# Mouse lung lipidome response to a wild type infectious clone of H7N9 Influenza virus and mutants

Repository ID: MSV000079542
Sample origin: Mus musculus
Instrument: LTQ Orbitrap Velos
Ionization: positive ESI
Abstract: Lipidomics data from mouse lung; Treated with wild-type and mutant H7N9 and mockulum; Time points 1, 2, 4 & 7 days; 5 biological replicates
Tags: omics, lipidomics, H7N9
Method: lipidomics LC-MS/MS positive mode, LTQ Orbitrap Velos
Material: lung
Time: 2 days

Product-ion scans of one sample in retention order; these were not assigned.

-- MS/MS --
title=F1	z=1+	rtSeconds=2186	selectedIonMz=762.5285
# m/z (Th)	rel. int.
184.0309	19
185.0269	2
481.2166	3
577.5796	100
621.5380	14
744.5718	4

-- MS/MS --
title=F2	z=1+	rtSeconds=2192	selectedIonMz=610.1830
# m/z (Th)	rel. int.
147.0659	2
149.0447	21
167.0551	4
221.0840	33
225.0416	2
239.0946	15
266.9986	8
281.0508	18
285.0093	39
299.0613	21
344.9754	6
355.0694	100
373.0780	2
400.9840	15
415.0363	8
418.9937	9

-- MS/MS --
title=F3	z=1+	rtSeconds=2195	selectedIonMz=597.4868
# m/z (Th)	rel. int.
185.1626	4
203.2390	5
269.2883	7
311.2451	100
312.0668	5
313.2963	50
343.3851	3
373.2776	4
433.2918	4
456.4759	4
512.0335	3
516.3231	5
520.1927	11
534.5533	7
537.2891	10
538.5165	4
539.3301	8
541.1397	8
551.6299	7
552.5873	9
579.4357	15
580.4573	6

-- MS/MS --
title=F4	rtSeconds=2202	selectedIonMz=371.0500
# m/z (Th)	rel. int.
129.0329	12
147.0176	11
194.9743	23
241.0741	14
259.1368	39
294.9861	11
310.9619	11
313.0311	3
314.2526	2
325.2499	6
326.2292	4
328.9653	100
352.3669	3
353.0821	16
354.2062	3
355.0823	19

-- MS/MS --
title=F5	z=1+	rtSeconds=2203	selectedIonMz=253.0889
# m/z (Th)	rel. int.
97.1188	3
111.0622	4
122.9918	3
125.1306	2
139.0865	2
169.0031	3
175.0225	3
177.0052	2
179.2057	5
193.0613	16
194.9327	38
197.1262	4
207.1512	4
209.1999	2
210.9753	73
215.1067	2
217.1671	12
225.1493	4
235.1023	100
236.1163	3

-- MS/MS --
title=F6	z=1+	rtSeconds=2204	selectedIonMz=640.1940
# m/z (Th)	rel. int.
281.0846	53
297.0597	53
299.0169	39
355.1596	48
371.0117	56
455.3680	63
503.2140	26
558.2932	19
559.5354	36
576.7339	24
577.6174	68
578.7054	18
579.7968	23
582.4052	22
583.2830	64
584.3080	48
594.4058	34
595.3940	100
605.5308	22
621.5984	52
622.5256	57
623.5197	93

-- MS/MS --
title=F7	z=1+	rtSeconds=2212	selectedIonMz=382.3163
# m/z (Th)	rel. int.
103.0331	100
119.0916	2
175.0093	50
222.2137	2
322.1693	7
325.0480	2
337.1331	29
346.2766	2
364.2550	29
365.2784	10

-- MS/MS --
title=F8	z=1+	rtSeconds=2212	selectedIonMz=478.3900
# m/z (Th)	rel. int.
97.0649	64
99.0445	60
100.1124	72
101.0596	47
113.0592	69
149.0244	54
169.0851	74
184.0700	54
211.9045	37
361.2968	38
478.3959	100

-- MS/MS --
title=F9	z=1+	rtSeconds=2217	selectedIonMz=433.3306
# m/z (Th)	rel. int.
85.0695	40
99.0611	19
127.0161	64
140.9968	61
148.9810	10
167.0341	9
209.0043	8
210.8940	9
275.0782	70
288.3512	10
289.1528	55
293.0988	72
307.1545	59
318.8791	11
320.8517	100
321.9540	10
322.8599	71
377.1132	16
388.3517	15
414.7371	7
415.4559	17
416.2271	9

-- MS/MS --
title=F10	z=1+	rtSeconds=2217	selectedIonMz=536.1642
# m/z (Th)	rel. int.
147.0655	6
149.0448	57
167.0553	11
221.0840	13
223.0633	10
225.0432	4
239.0948	6
281.0511	81
299.0617	100
326.9655	7
341.0178	12
344.9761	24
355.0705	2
359.0283	15
415.0365	48
424.2116	2
503.1060	3

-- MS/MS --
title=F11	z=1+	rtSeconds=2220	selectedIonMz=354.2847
# m/z (Th)	rel. int.
103.0614	100
175.0459	63
267.0269	4
309.1843	5
336.3893	11
337.2154	33

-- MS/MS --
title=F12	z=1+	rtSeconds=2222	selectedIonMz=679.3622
# m/z (Th)	rel. int.
267.2232	7
291.1943	9
331.3611	11
334.3340	11
494.4077	10
549.3738	13
567.4271	9
578.4244	8
581.5311	8
597.7916	7
603.5173	9
605.4244	9
615.6284	8
616.5035	8
618.8862	7
619.5034	22
621.5783	19
633.6562	17
634.7161	18
660.6713	24
661.6479	100
662.5758	25

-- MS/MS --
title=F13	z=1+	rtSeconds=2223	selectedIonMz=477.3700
# m/z (Th)	rel. int.
111.9013	100
121.1016	89
171.8789	96
251.7225	99
253.1663	97
365.0668	95
422.3999	84

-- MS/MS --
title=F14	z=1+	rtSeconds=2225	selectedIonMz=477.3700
# m/z (Th)	rel. int.
283.2350	3
301.1214	4
305.3120	4
329.0826	2
340.1612	2
341.3902	2
365.3119	3
390.0366	2
396.1824	2
403.3320	6
414.4060	6
415.4066	3
417.2816	9
418.0071	3
419.1269	8
420.4206	3
431.3723	16
432.3057	100
433.2135	3
441.2533	5
459.3204	52
460.2533	21

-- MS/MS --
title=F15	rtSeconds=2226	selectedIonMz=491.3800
# m/z (Th)	rel. int.
298.1211	7
307.2021	8
333.3868	13
341.0203	9
347.1353	7
361.3788	14
362.2782	6
363.2406	8
368.3531	7
403.0718	20
404.0785	6
417.2805	9
428.3008	12
431.4948	22
433.4527	28
435.1635	8
445.5009	9
446.4137	27
447.4616	8
455.2712	8
473.3351	100
474.1644	19

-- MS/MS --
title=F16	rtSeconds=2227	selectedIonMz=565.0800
# m/z (Th)	rel. int.
235.1888	4
253.0698	4
271.2101	4
335.1217	4
351.2900	4
371.0594	100
421.2395	3
435.1381	5
436.3006	3
454.9746	3
464.4813	4
477.1370	4
493.0390	3
505.4674	8
507.2595	5
509.2346	23
519.4245	6
520.3768	3
531.2802	5
546.4938	15
547.4772	37
548.4261	9

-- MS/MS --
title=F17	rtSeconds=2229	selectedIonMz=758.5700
# m/z (Th)	rel. int.
183.9889	100
221.0492	3
280.9967	28
281.9919	3
341.0297	6
355.1007	5
415.1100	3
429.1230	18
430.0294	3
503.0823	35
504.1461	5
573.5183	2
617.6326	5
698.4611	2
699.5752	12
740.5276	8
741.2620	4

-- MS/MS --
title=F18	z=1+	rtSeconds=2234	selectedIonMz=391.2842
# m/z (Th)	rel. int.
113.0623	32
148.9565	100
166.9924	19
233.1231	2
260.9621	21
279.1058	94
280.0414	2
346.2904	2
373.1837	6

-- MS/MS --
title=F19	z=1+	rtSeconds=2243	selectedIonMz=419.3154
# m/z (Th)	rel. int.
113.0973	4
127.0169	42
141.0918	6
148.9643	21
261.0412	13
275.1043	100
289.2256	11
293.1772	21
374.2767	2
401.4123	5

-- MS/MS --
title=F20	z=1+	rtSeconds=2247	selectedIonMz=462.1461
# m/z (Th)	rel. int.
100.1122	100
102.0570	12
113.0591	14
116.8679	11
127.0721	15
213.8904	11
341.0182	36
341.0784	10
341.0902	10
359.0281	48
410.9264	14
440.7010	11

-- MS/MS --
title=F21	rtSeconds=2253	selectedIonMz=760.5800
# m/z (Th)	rel. int.
184.0261	100
281.0355	11
282.0168	6
283.0311	5
430.1187	2
431.1234	4
449.4939	4
496.5124	2
503.1531	4
504.1909	4
505.1195	9
506.2755	2
575.5510	28
619.6989	4
624.6743	3
742.5593	8
743.3412	3

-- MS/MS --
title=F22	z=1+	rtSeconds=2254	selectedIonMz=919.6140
# m/z (Th)	rel. int.
279.1599	12
603.5741	16
675.6262	15
715.3905	13
734.7225	24
757.3806	16
763.8346	15
783.6608	16
789.3115	18
813.7102	17
829.4259	13
832.6582	100
834.9755	28
845.6038	28
847.7957	17
859.7274	16
861.6423	12
874.7174	23
877.4868	23
887.7247	13
898.5828	18
901.6311	60

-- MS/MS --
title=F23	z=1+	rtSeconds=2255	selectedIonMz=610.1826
# m/z (Th)	rel. int.
147.0655	4
149.0448	49
167.0548	8
221.0841	58
225.0426	9
239.0945	24
266.9986	20
268.9790	3
281.0511	32
283.2621	2
285.0095	100
299.0616	42
326.9648	6
339.0406	2
344.9760	17
355.0694	79
359.0280	3
400.9842	29
415.0369	4
418.9947	15

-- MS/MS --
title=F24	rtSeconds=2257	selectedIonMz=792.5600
# m/z (Th)	rel. int.
184.0413	3
311.2150	4
313.3364	8
337.2106	6
339.2753	3
509.2480	2
573.5555	4
574.6388	4
575.5337	21
598.6143	2
605.5396	12
606.5564	17
607.5908	100
620.5273	21
621.5819	2
651.5308	15
729.6017	3
734.7477	2
774.6362	8

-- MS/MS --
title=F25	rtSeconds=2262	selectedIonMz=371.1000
# m/z (Th)	rel. int.
116.9681	21
118.9837	2
159.0150	3
192.8973	3
195.0359	100
266.9994	2
268.9498	9
285.0098	13
310.9969	8
329.0074	7
353.0436	3
355.0697	8

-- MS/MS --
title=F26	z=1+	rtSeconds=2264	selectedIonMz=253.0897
# m/z (Th)	rel. int.
100.0877	4
123.0637	4
125.0948	5
137.1303	3
140.9645	6
143.1416	6
151.1042	7
153.1628	4
161.1440	5
165.1454	3
168.9644	11
175.1083	9
177.0813	4
179.0650	6
193.0418	23
194.9457	75
197.0231	14
207.1617	22
209.1518	3
210.9691	99
217.1428	20
235.1186	100

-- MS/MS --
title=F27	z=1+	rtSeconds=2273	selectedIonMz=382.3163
# m/z (Th)	rel. int.
103.0043	100
175.0642	61
284.3340	3
319.2479	2
322.2199	4
336.2361	2
337.2156	26
346.2975	4
364.2213	16
365.2680	6

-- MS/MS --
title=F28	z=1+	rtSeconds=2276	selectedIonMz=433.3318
# m/z (Th)	rel. int.
85.0864	45
99.0832	22
127.0442	81
141.0924	85
148.9622	6
166.9610	4
275.0679	100
275.7734	3
289.0372	73
289.8561	2
293.1190	56
307.1407	37
320.8976	8
322.9679	6
415.4519	3

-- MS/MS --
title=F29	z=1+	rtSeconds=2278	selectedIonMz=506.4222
# m/z (Th)	rel. int.
113.1376	2
123.0162	3
155.0920	18
284.0522	3
303.1994	3
316.2116	3
386.4292	3
403.1455	5
406.9974	3
408.3716	4
419.4285	5
425.2419	6
443.3490	13
446.3718	6
448.3504	6
460.0038	3
461.3268	100
462.2573	3
470.4803	4
488.3670	24
489.3452	13
490.2532	4

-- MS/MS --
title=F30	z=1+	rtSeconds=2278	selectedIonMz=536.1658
# m/z (Th)	rel. int.
147.0654	4
149.0447	57
167.0552	11
221.0836	12
223.0631	11
225.0426	4
239.0943	5
281.0508	83
299.0614	100
326.9653	6
341.0175	11
344.9759	22
355.0692	3
359.0277	14
415.0362	45

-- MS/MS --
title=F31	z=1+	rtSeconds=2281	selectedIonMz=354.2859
# m/z (Th)	rel. int.
103.0234	100
175.0446	73
266.9824	3
309.2118	5
336.1301	9
337.2173	40

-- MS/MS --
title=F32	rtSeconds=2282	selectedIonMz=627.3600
# m/z (Th)	rel. int.
181.1020	2
194.9777	10
203.1724	4
264.0326	2
269.2012	5
271.3173	2
325.1641	3
341.2694	100
342.9166	4
551.4111	2
555.2698	2
564.6132	6
567.2996	3
569.4703	3
582.6487	3
584.6863	4
608.5968	4
609.5223	10
610.4353	5

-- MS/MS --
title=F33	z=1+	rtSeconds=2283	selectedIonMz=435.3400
# m/z (Th)	rel. int.
95.0852	2
97.1008	4
98.9842	100
99.0333	2
109.1009	5
123.1164	4
149.0231	12
150.0269	9
151.0278	5
151.1467	2
208.9536	5
210.9503	16
212.2226	2
212.9461	7
270.0771	2
292.9262	2
387.1514	3
393.3374	2

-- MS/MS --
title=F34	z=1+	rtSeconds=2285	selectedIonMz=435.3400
# m/z (Th)	rel. int.
99.1216	24
127.0203	42
128.1400	38
141.1223	51
142.0408	31
211.0063	14
275.1422	19
276.0909	51
277.1512	48
289.2034	31
290.1178	30
291.1694	48
294.1302	28
295.2144	23
309.2092	36
320.8562	34
322.8980	66
324.8965	21
377.0713	10
390.2351	17
417.3657	100
418.2540	13

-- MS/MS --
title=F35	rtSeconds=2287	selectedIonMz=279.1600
# m/z (Th)	rel. int.
148.9720	22
150.0806	2
167.0168	6
195.1256	2
203.0468	2
205.1249	100
221.1561	3
223.0934	5
237.0887	5
243.2310	5
243.9279	3
261.1761	28
262.2056	4

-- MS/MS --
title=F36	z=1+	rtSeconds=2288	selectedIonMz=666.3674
# m/z (Th)	rel. int.
215.1421	2
223.0516	5
271.2051	7
279.1142	8
335.1765	11
433.1531	7
453.1216	10
509.1840	40
565.2468	12
621.3090	100

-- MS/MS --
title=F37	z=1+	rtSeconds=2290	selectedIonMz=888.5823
# m/z (Th)	rel. int.
363.2585	7
455.4572	48
456.4695	43
473.3068	7
628.7354	8
703.6599	100
731.5717	11
790.7000	14
799.8105	12
800.6111	46
801.6281	78
802.5798	8
814.8020	8
828.8789	14
830.5701	9
843.8281	10
844.8119	11
852.8091	11
856.7191	11
857.7258	19
859.5533	8
870.5879	46

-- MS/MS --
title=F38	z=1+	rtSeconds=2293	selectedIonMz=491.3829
# m/z (Th)	rel. int.
155.0789	5
229.1044	5
283.1057	6
333.1370	5
337.1871	5
363.3311	5
372.1588	7
373.3106	6
377.2088	6
385.9008	4
396.2429	7
403.1898	16
428.1310	7
431.3522	23
432.0833	7
433.3631	18
435.1250	15
445.3749	14
446.3367	100
457.5099	7
473.4739	56
474.2904	19

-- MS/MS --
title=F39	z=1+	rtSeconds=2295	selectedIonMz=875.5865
# m/z (Th)	rel. int.
510.9830	6
524.2903	6
591.3906	7
592.1797	7
645.6326	6
689.6058	6
690.7227	100
702.2207	6
770.5105	26
773.7448	7
787.5361	8
788.4620	34
789.5519	39
790.5233	20
791.4550	6
801.5162	6
815.6307	20
830.5349	24
843.7405	6
844.6636	10
857.5975	60
858.5105	9

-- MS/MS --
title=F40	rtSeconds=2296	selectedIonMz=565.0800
# m/z (Th)	rel. int.
241.2033	4
341.3951	4
355.4394	5
365.3428	3
371.0383	100
372.0562	8
403.2821	4
421.4374	5
459.8445	3
462.7881	4
477.1559	8
491.2228	6
503.3309	3
505.3268	8
507.3614	4
509.3182	9
519.5121	4
520.5856	13
546.5241	11
547.5431	30
548.4413	13
549.1521	6

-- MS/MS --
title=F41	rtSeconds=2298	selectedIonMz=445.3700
# m/z (Th)	rel. int.
139.0910	11
165.1007	3
177.0574	5
193.0711	4
219.1298	5
221.0712	3
289.2271	34
305.1421	5
307.2184	40
319.2765	5
340.9172	7
347.2401	3
361.2440	4
375.2896	3
382.2289	4
389.2728	4
399.3220	3
400.4386	4
409.3095	11
427.2938	41
429.0127	100
429.9989	4

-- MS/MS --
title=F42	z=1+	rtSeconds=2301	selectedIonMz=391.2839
# m/z (Th)	rel. int.
113.1150	34
148.9477	93
166.9659	20
261.0071	25
279.1457	100
373.2323	7

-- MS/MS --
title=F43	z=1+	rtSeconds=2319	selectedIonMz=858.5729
# m/z (Th)	rel. int.
91.0542	3
110.0214	4
120.9660	20
184.0728	18
207.9977	100
208.0292	2
487.2180	6
651.5344	18
673.5156	34
771.4862	43

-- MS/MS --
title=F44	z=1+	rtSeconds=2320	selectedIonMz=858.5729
# m/z (Th)	rel. int.
207.9893	6
651.6649	18
671.6384	2
672.6815	4
673.5879	100
760.7217	4
770.6417	2
771.5990	59
798.4775	4
799.6001	3
840.5410	7

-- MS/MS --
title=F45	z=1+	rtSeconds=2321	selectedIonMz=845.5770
# m/z (Th)	rel. int.
120.9663	7
184.0730	49
185.0769	5
217.1586	17
219.1740	100
222.0144	7
249.1093	4
260.1645	7
346.1765	16
374.9237	4
386.7029	4
387.2767	4
389.8249	4
417.0356	4
460.2460	6
461.2525	6
474.9291	4
505.2321	5
506.2329	11
507.2362	10
662.4927	8
676.0389	4

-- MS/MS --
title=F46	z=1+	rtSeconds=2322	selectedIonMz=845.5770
# m/z (Th)	rel. int.
203.1116	2
217.1716	15
219.1673	25
346.1501	20
460.2478	3
505.3177	4
506.3082	5
507.3080	4
508.4771	3
509.3871	3
564.3425	100
576.2791	10
632.3160	66
633.0257	2
659.8285	3
660.6669	26
687.8451	3
688.5060	9
782.5497	7
786.6522	6
827.6926	8
828.6664	3

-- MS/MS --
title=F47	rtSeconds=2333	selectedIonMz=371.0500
# m/z (Th)	rel. int.
128.9882	12
147.0954	10
161.0502	3
195.0152	24
195.9500	2
203.1049	3
241.1235	15
255.1413	2
259.1738	43
294.9951	11
310.9726	11
313.1453	2
325.3667	3
326.2986	6
329.0160	100
330.0147	3
352.3311	3
353.1330	27
355.0595	56

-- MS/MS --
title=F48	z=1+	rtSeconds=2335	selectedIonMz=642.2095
# m/z (Th)	rel. int.
149.0444	4
221.0842	4
223.0630	15
225.0439	3
237.0788	44
266.9973	5
281.0514	17
285.0094	27
299.0611	18
311.0966	3
341.0173	16
355.0693	100
359.0280	20
371.1009	5
415.0362	2
429.0872	5

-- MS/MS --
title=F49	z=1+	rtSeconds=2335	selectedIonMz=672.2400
# m/z (Th)	rel. int.
207.0568	3
223.0590	12
224.0592	7
225.0551	3
281.1135	2
355.0926	34
356.0904	23
357.0957	53
371.1303	25
372.1642	18
373.1046	52
431.1162	4
445.1233	10
446.2055	8
447.1334	32
579.1754	9
594.1774	16
595.1660	100
608.3278	3
609.1931	19
654.5110	3
655.5208	4

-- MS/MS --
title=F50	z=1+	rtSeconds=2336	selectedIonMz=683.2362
# m/z (Th)	rel. int.
181.2147	7
194.9949	9
423.4648	10
498.4777	22
555.3895	7
564.7588	8
583.4521	8
602.5521	9
607.5167	7
618.8885	6
619.6414	12
620.6432	14
622.8901	14
624.5474	8
625.5006	17
628.8181	16
638.3527	100
648.4185	16
664.4886	14
665.4327	39
666.4356	15
673.9423	12

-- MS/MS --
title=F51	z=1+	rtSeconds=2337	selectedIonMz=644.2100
# m/z (Th)	rel. int.
222.9821	8
224.0051	3
225.0066	4
355.0382	10
356.0353	7
357.0255	18
371.0896	17
372.0461	11
373.0393	28
445.0797	6
446.2018	5
447.1185	19
579.0459	6
595.0779	100
609.1881	16

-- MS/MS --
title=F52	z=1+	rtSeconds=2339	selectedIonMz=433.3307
# m/z (Th)	rel. int.
99.0848	17
127.1079	68
141.1096	75
149.0461	9
275.0867	100
289.1626	98
293.1434	25
307.1508	24
320.9649	4
322.9629	4

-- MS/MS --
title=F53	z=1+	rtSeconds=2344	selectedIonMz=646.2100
# m/z (Th)	rel. int.
223.0435	4
223.9721	3
224.9860	7
355.0734	4
356.0387	5
357.0401	15
358.0396	8
359.0312	12
371.0505	5
372.0679	9
373.0469	23
374.0266	13
375.0842	17
447.1143	12
448.1050	8
449.0916	14
581.0837	7
596.3021	17
597.1390	100
611.2307	18
627.5432	2
628.4692	3

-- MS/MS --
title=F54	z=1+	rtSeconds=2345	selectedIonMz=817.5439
# m/z (Th)	rel. int.
119.8405	3
122.0809	4
160.1379	3
184.0730	100
185.0766	13
186.0771	7
195.0020	12
219.1729	5
224.1404	4
233.2903	4
313.2747	4
362.2808	5
372.2461	3
388.2473	3
433.2360	5
461.2001	7
463.2184	9
479.2125	9
481.2284	10
600.5043	12
632.5697	9
651.2506	3

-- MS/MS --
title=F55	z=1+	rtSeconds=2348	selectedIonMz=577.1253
# m/z (Th)	rel. int.
221.0786	100
239.1494	22
247.2662	11
265.2176	23
280.9939	69
355.0317	100
415.0681	33
429.2853	10
445.2070	11
446.1722	11
483.3380	14
489.1061	44
501.3525	13
519.1125	17
531.7921	18
533.4814	21
534.5587	14
542.2754	11
558.6622	52
559.5508	80
560.4738	38
568.8547	14

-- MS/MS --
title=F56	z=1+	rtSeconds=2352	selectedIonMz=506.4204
# m/z (Th)	rel. int.
123.0274	5
137.1224	4
141.0359	3
155.0562	11
157.1733	3
303.1738	4
379.4134	4
385.4315	3
409.2743	3
418.1756	4
419.3308	4
425.2393	6
432.3090	4
443.2921	12
446.3765	5
447.3570	3
448.4959	5
461.2693	100
470.3434	4
488.4611	27
489.3090	10
490.4009	3

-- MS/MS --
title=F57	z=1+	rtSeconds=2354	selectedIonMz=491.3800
# m/z (Th)	rel. int.
207.1392	2
308.1956	4
401.1259	2
403.0332	7
404.0374	3
428.3899	5
431.4797	4
433.3172	3
437.4342	3
445.3513	15
446.2810	100
447.0816	5
473.3618	26
474.4225	6
482.9574	3

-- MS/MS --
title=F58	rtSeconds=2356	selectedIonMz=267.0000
# m/z (Th)	rel. int.
121.1324	5
123.1356	14
137.1371	4
139.1585	5
149.1063	8
151.0954	5
155.0823	5
169.0792	15
181.2160	5
189.1745	5
191.1814	9
193.0381	7
203.2129	5
207.1301	10
209.1297	9
211.1104	28
221.2258	13
225.1856	7
231.1337	21
239.2924	9
249.2302	100
250.1469	8

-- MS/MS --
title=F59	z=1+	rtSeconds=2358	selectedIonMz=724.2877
# m/z (Th)	rel. int.
360.3403	13
361.3242	45
364.2538	100
365.3222	44
366.2610	18
409.0958	10
539.5338	21
552.4433	17
581.3962	12
583.6348	32
626.7448	36
637.3699	11
643.5752	17
661.6831	12
664.4728	14
665.5474	27
666.5815	14
679.5632	33
690.4762	11
705.6227	20
706.4572	77
707.5416	18

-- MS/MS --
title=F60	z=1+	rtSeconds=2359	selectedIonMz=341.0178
# m/z (Th)	rel. int.
97.1274	21
109.1310	12
113.1129	10
123.1523	14
137.0968	20
197.2280	10
209.1063	17
255.1045	16
265.2131	12
266.2309	24
267.2400	19
281.1159	57
283.0870	16
284.0801	10
295.2896	20
296.2131	32
299.1293	38
305.2143	35
322.2097	31
323.1860	100
325.0470	78
326.0336	40
